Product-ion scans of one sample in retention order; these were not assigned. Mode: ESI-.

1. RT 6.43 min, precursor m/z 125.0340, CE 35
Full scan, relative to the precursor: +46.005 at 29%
{"m_z": [56.077, 81.044, 85.026, 102.854, 125.034], "int": [47, 999, 51, 51, 99]}

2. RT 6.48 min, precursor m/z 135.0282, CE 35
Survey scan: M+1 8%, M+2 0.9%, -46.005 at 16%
{"m_z": [59.012, 71.012, 72.991, 75.007, 76.011, 89.023, 117.018, 135.028], "int": [55, 34, 158, 999, 22, 76, 61, 672]}

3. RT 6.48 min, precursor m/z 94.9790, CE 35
{"m_z": [76.968, 94.979], "int": [999, 487]}

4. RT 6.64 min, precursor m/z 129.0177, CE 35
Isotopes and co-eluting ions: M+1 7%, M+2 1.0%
{"m_z": [57.033, 58.992, 67.017, 68.049, 68.994, 71.012, 74.023, 83.012, 85.028, 99.007, 129.017], "int": [235, 857, 563, 29, 767, 41, 71, 40, 999, 29, 166]}

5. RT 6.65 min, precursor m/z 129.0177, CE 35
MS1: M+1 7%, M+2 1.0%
{"m_z": [57.033, 59.012, 70.028, 72.992, 73.028, 85.028, 85.064, 86.023, 87.044, 88.039, 113.023, 114.018], "int": [49, 39, 116, 112, 76, 209, 49, 57, 129, 999, 69, 377]}

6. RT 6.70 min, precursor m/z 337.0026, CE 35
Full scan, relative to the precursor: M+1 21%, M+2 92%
{"m_z": [78.917], "int": [999]}

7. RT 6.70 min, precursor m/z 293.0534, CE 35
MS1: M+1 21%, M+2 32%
{"m_z": [75.007, 78.917, 80.915, 80.964, 81.044, 89.023, 110.974, 124.997, 125.034, 132.056, 133.059, 135.028, 221.154, 236.103, 243.959, 257.036], "int": [22, 77, 200, 42, 826, 29, 35, 21, 999, 24, 48, 114, 82, 88, 21, 30]}

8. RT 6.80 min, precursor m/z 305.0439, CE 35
{"m_z": [72.008, 74.023, 85.009, 85.028, 87.008, 92.927, 94.923, 99.055, 113.023, 115.020, 118.049, 128.033, 143.045, 144.045, 145.030, 160.006, 160.061, 167.045, 179.046, 186.057, 187.041, 198.060, 200.073, 205.051, 210.086, 216.068, 244.063, 246.078], "int": [75, 128, 186, 46, 41, 87, 999, 107, 60, 103, 182, 166, 410, 218, 77, 72, 39, 41, 94, 123, 137, 42, 93, 132, 64, 76, 93, 40]}

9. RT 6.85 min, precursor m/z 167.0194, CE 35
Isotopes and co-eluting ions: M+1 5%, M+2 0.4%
{"m_z": [68.994, 69.008, 96.019, 97.003, 124.014, 132.866, 142.024, 167.019], "int": [25, 27, 71, 20, 567, 14, 16, 999]}

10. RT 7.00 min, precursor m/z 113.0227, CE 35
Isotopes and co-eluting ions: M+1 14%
{"m_z": [58.036, 59.012, 59.040, 68.994, 71.012, 71.049, 72.015, 85.023, 86.027, 86.031, 87.035, 88.038, 97.019], "int": [47, 25, 39, 34, 999, 62, 37, 21, 49, 160, 262, 37, 52]}

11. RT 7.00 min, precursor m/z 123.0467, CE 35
{"m_z": [67.078, 69.033, 78.957, 79.956, 81.044, 89.023, 97.028], "int": [21, 50, 999, 37, 174, 55, 40]}

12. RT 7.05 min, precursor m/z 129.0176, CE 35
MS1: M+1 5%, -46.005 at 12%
{"m_z": [57.033, 58.992, 59.012, 63.993, 66.033, 67.017, 68.049, 68.994, 71.012, 72.992, 73.028, 83.012, 84.044, 85.028, 86.023, 88.039, 99.007, 105.095, 110.009, 112.039, 129.018], "int": [234, 999, 36, 29, 44, 676, 119, 912, 180, 34, 83, 50, 102, 596, 43, 733, 63, 33, 32, 82, 149]}

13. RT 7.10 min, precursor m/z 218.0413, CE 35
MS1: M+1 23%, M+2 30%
{"m_z": [55.030, 87.007, 104.732, 112.062, 134.222, 136.709], "int": [712, 915, 851, 927, 805, 999]}

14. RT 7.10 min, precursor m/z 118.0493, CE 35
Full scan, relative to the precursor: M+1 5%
{"m_z": [58.004, 59.012, 60.043, 71.012, 72.007, 72.991, 74.023, 88.033, 89.041, 118.049], "int": [26, 388, 57, 135, 945, 47, 999, 26, 157, 364]}

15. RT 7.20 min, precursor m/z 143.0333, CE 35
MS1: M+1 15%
{"m_z": [56.994, 58.028, 59.012, 71.012, 72.007, 72.016, 72.991, 73.019, 74.023, 82.028, 83.049, 84.044, 86.023, 86.031, 87.007, 87.034, 99.007, 101.059, 101.070, 102.054, 109.039, 112.987, 115.002, 125.034, 127.050, 128.034, 128.053, 129.037], "int": [44, 34, 44, 999, 40, 36, 70, 37, 118, 53, 68, 172, 29, 58, 281, 44, 46, 114, 135, 86, 174, 30, 490, 96, 761, 334, 74, 39]}

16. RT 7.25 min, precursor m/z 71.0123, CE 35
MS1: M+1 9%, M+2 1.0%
{"m_z": [70.095, 71.012], "int": [19, 999]}

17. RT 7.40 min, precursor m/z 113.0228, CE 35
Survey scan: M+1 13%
{"m_z": [56.021, 57.024, 57.033, 58.036, 59.040, 68.994, 69.024, 71.012, 71.049, 72.016, 73.019, 84.015, 85.019, 85.023, 85.028, 86.027, 86.031, 87.035, 88.038, 97.019, 98.022], "int": [43, 51, 46, 244, 111, 35, 44, 647, 80, 31, 22, 25, 53, 72, 50, 127, 608, 999, 131, 124, 32]}

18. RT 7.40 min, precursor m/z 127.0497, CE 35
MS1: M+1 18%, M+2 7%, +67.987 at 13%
{"m_z": [58.992, 68.994, 88.039], "int": [58, 49, 999]}

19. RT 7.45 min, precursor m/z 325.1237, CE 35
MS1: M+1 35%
{"m_z": [125.034, 127.050, 128.034, 145.060], "int": [33, 190, 63, 999]}

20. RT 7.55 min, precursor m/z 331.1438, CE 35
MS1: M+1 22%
{"m_z": [109.039, 125.034, 127.050, 128.034, 145.060, 146.064], "int": [22, 29, 201, 65, 999, 20]}

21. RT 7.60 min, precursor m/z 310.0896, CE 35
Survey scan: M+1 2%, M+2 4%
{"m_z": [79.956, 88.039, 124.006], "int": [68, 57, 999]}

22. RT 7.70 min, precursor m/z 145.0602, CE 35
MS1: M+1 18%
{"m_z": [58.028, 71.012, 72.008, 72.991, 74.023, 82.028, 84.044, 85.047, 86.023, 97.039, 98.023, 99.055, 101.070, 107.023, 109.039, 110.042, 125.034, 126.038, 127.050, 128.034, 128.053, 129.037, 145.060], "int": [47, 29, 80, 25, 96, 48, 203, 25, 43, 56, 51, 33, 131, 54, 208, 20, 153, 18, 841, 425, 105, 51, 999]}

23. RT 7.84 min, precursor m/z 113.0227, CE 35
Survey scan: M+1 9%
{"m_z": [59.012, 68.994, 71.012, 71.049, 74.065, 86.031, 87.035, 88.038, 97.040], "int": [57, 114, 999, 207, 56, 124, 175, 56, 47]}

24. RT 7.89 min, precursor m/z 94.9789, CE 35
{"m_z": [76.968, 94.979], "int": [999, 577]}

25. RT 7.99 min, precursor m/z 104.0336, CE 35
{"m_z": [60.008, 72.007, 74.023, 104.034], "int": [73, 999, 977, 636]}

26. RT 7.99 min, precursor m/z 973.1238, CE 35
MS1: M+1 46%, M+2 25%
{"m_z": [88.039, 157.097, 159.112, 201.086, 273.072, 291.082, 313.052, 595.037, 619.035, 635.029, 637.045, 681.034], "int": [24, 33, 55, 22, 44, 108, 37, 47, 31, 67, 175, 999]}

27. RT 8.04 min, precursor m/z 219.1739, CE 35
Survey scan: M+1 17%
{"m_z": [219.095, 219.138, 219.174, 219.220, 219.265], "int": [9, 12, 999, 7, 12]}

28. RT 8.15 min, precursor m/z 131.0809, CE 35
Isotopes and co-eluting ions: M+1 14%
{"m_z": [59.012, 62.962, 69.033, 70.028, 71.012, 72.007, 85.028, 87.043, 88.039, 89.034, 113.034, 113.070, 114.018, 115.002, 131.081], "int": [7, 6, 7, 17, 21, 8, 7, 157, 249, 17, 18, 11, 46, 61, 999]}

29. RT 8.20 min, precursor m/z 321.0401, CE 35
{"m_z": [54.024, 56.187, 57.104, 63.692, 65.122, 73.671, 91.243, 132.292, 154.743, 158.367], "int": [402, 448, 429, 433, 422, 492, 999, 500, 538, 556]}

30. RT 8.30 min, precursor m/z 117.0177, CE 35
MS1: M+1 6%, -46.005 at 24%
{"m_z": [59.012, 60.992, 71.012, 72.007, 72.968, 73.028, 74.023, 74.031, 117.018], "int": [22, 108, 57, 36, 72, 999, 31, 47, 83]}

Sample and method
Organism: Mus musculus
Instrument: Thermo Q Exactive Orbitrap
Sample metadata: material: maternal serum; time: embryonic day 18; genotype: Akita diabetic dam; treatment: 13C-glucose infusion of dam for 3 hours; health: diabetic pregnancy (hyperglycemic); chromatography: HILIC; SeQuant ZIC-HILIC (150 x 2.1mm,5um)
Title: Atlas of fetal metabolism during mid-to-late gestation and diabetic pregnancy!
